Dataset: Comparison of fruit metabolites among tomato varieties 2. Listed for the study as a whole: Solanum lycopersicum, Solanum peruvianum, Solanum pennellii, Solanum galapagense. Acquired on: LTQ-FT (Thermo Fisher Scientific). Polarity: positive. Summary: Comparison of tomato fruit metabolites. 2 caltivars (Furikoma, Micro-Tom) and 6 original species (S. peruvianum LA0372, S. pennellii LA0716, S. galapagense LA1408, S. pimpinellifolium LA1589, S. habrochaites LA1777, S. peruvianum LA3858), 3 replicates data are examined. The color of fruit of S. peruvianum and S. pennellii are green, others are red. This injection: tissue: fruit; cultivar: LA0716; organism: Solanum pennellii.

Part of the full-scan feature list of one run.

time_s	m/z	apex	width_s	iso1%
11	267.952	5.6e4	30	-
11	265.955	4.3e4	8	-
16	1125.688	1.3e4	11	-
18	1101.697	6.9e4	6	-
18	810.379	4.6e4	20	-
18	1123.680	3.6e4	6	-
18	818.915	2.9e4	6	-
18	1217.555	2.2e4	9	-
18	1103.710	1.9e4	28	-
19	311.996	1.2e5	13	-
22	1217.573	2.1e4	37	-
29	625.281	1.2e4	33	-
30	311.002	6.1e4	45	-
33	311.003	4.3e4	14	-
47	811.387	1.8e4	10	-
49	1115.569	1.4e4	32	-
49	1218.578	1.2e4	24	69
56	553.267	3.6e4	26	-
61	311.997	1.2e5	10	-
61	1101.728	4.8e4	7	-
65	265.955	5.6e4	7	-
66	307.998	1.4e5	44	11
66	309.005	1.1e5	17	-
66	267.951	1.1e5	14	5
66	610.274	1.1e5	8	17
66	265.954	1.0e5	44	-
66	311.002	9.7e4	17	-
66	378.036	8.6e4	82	-
66	818.919	8.0e4	46	-
66	376.039	7.8e4	19	-
66	540.614	7.7e4	7	96
66	1102.709	6.3e4	97	29
66	553.264	6.1e4	7	63
66	570.829	5.5e4	7	-
66	812.424	4.7e4	15	-
66	570.327	4.5e4	20	35
66	415.199	4.0e4	8	-
66	311.992	3.8e4	8	-
66	1217.568	2.7e4	44	65
66	313.992	2.7e4	7	-
66	810.952	2.2e4	22	-
66	1361.274	1.8e4	24	-
66	359.744	1.7e4	36	-
66	359.749	1.5e4	14	-
66	1101.662	1.4e4	17	-
66	269.813	1.4e4	22	-
66	378.032	1.4e4	15	-
66	1495.769	1.4e4	25	-
66	821.408	1.2e4	17	-
66	558.589	1.2e4	20	-
68	1114.562	1.1e4	56	-
73	415.450	1.3e4	10	-
78	267.952	5.2e4	10	-
78	236.184	3.3e4	24	-
81	265.955	4.4e4	10	-
97	265.954	6.3e4	44	-
97	811.903	1.9e4	71	-
100	267.951	6.3e4	46	-
100	311.002	6.0e4	24	11
102	1118.731	2.0e4	38	53
102	625.278	1.4e4	29	-
102	1101.662	1.4e4	19	-
103	1114.558	1.7e4	17	103
105	553.933	1.9e4	14	-
107	311.997	1.1e5	7	-
110	267.951	5.7e4	14	-
110	313.993	1.3e4	29	-
119	309.005	5.7e4	19	-
119	236.184	3.4e4	7	-
126	267.952	5.6e4	19	-
128	265.954	6.6e4	23	-
128	311.002	6.3e4	29	-
128	269.948	2.1e4	36	-
128	415.450	1.8e4	23	-
128	843.459	1.2e4	14	-
136	376.039	6.3e4	48	-
138	265.954	5.4e4	19	-
138	415.199	1.6e4	22	-
143	811.934	9.9e4	14	-
143	376.042	4.8e4	12	-
145	1101.662	1.4e4	19	-
145	313.993	1.3e4	19	-
147	553.263	3.3e4	12	-
147	1217.558	2.8e4	12	-
148	378.032	1.2e4	50	-
150	810.381	5.8e4	14	-
150	1361.272	1.3e4	28	-
152	311.995	1.3e5	12	-
152	311.992	2.0e4	12	-
152	811.438	1.2e4	19	-
157	311.997	1.0e5	5	-
167	378.036	6.2e4	51	15
167	309.005	6.1e4	24	-
167	267.951	5.8e4	22	-
167	553.267	2.6e4	28	-
167	1218.582	1.5e4	17	-
167	1114.572	1.4e4	13	-
169	311.002	5.8e4	29	-
172	311.996	1.2e5	7	-
177	810.883	5.3e4	11	-
177	553.932	1.9e4	9	-
177	1114.557	1.7e4	60	-
177	376.034	1.2e4	24	-
181	267.951	5.1e4	16	-
185	1217.561	3.4e4	31	75
185	380.033	2.0e4	33	-
186	1123.687	3.9e4	201	-
186	1140.661	1.5e4	24	-
188	1217.577	1.9e4	24	-
193	311.002	6.7e4	26	-
193	1119.733	1.3e4	31	-
193	810.345	1.2e4	14	74
193	1360.765	1.2e4	14	127
197	312.999	1.5e4	8	-
200	810.396	1.1e5	80	92
200	267.951	8.1e4	25	-
200	265.954	7.9e4	7	-
200	236.184	4.2e4	17	-
200	312.998	2.4e4	36	-
200	415.450	1.6e4	39	-
200	1361.770	1.5e4	19	-
207	269.948	2.2e4	51	-
207	1115.564	1.6e4	41	-
210	313.992	1.6e4	32	-
213	810.379	5.1e4	17	33
213	1102.707	5.0e4	77	44
213	380.033	1.9e4	24	-
219	1118.728	1.7e4	37	-
219	377.042	1.2e4	61	-
219	379.040	1.1e4	75	-
220	311.997	1.3e5	7	-
220	267.953	5.0e4	12	-
224	265.954	6.5e4	22	-
224	570.828	2.4e4	80	-
224	415.199	2.0e4	44	-
224	834.915	2.0e4	70	-
224	553.933	1.9e4	24	-
224	541.284	1.3e4	10	-
230	311.996	1.8e5	41	-
230	811.923	1.7e5	14	-
230	311.002	6.7e4	19	-
230	553.264	4.0e4	53	-
230	540.614	3.9e4	7	-
230	311.992	2.4e4	17	-
234	1361.265	1.2e4	9	93
237	311.997	1.5e5	8	-
244	810.883	3.7e4	12	-
247	1140.663	1.5e4	43	-
247	1115.059	1.3e4	14	-
256	269.949	1.3e4	9	-
263	810.377	5.2e4	10	80
263	309.004	5.1e4	12	-
266	376.042	4.3e4	26	-
271	818.419	1.0e5	44	75
271	378.036	8.2e4	73	-
271	267.952	7.9e4	7	-
271	540.616	6.2e4	7	-
271	553.265	4.6e4	41	98
271	1102.720	4.3e4	24	-
271	570.330	3.2e4	7	-
271	415.451	2.0e4	10	-
271	834.419	2.0e4	10	83
271	380.035	1.6e4	7	-
271	269.811	1.4e4	15	-
280	810.938	3.0e4	32	-
280	380.033	1.8e4	41	-
281	311.997	1.2e5	7	-
281	376.042	5.2e4	13	-
281	236.186	2.4e4	12	-
283	309.005	6.1e4	34	10
283	811.904	1.7e4	34	-
283	1361.773	1.3e4	27	-
283	313.993	1.3e4	34	-
286	312.999	1.5e4	25	-
290	308.004	3.8e4	25	-
291	265.954	8.4e4	58	-
291	311.002	8.3e4	53	-
291	570.327	3.0e4	15	68
291	553.598	2.8e4	44	-
293	1101.708	7.9e4	121	-
293	269.948	2.2e4	22	-
293	1218.576	2.0e4	107	-
293	1361.269	1.5e4	37	-
293	313.993	1.4e4	44	-
293	377.042	1.3e4	15	-
293	818.399	1.2e4	5	54
293	1495.769	1.1e4	14	-
295	830.397	1.3e4	199	-
305	1217.571	2.8e4	127	-
305	1118.737	1.4e4	110	-
305	811.439	1.3e4	14	-
309	810.381	4.8e4	9	-
309	311.002	4.8e4	15	-
310	267.952	5.4e4	7	-
317	553.933	1.4e4	31	-
327	311.002	5.6e4	25	7
329	265.954	5.7e4	27	-
329	415.199	1.5e4	31	-
331	810.899	7.0e4	56	-
331	269.949	1.8e4	44	-
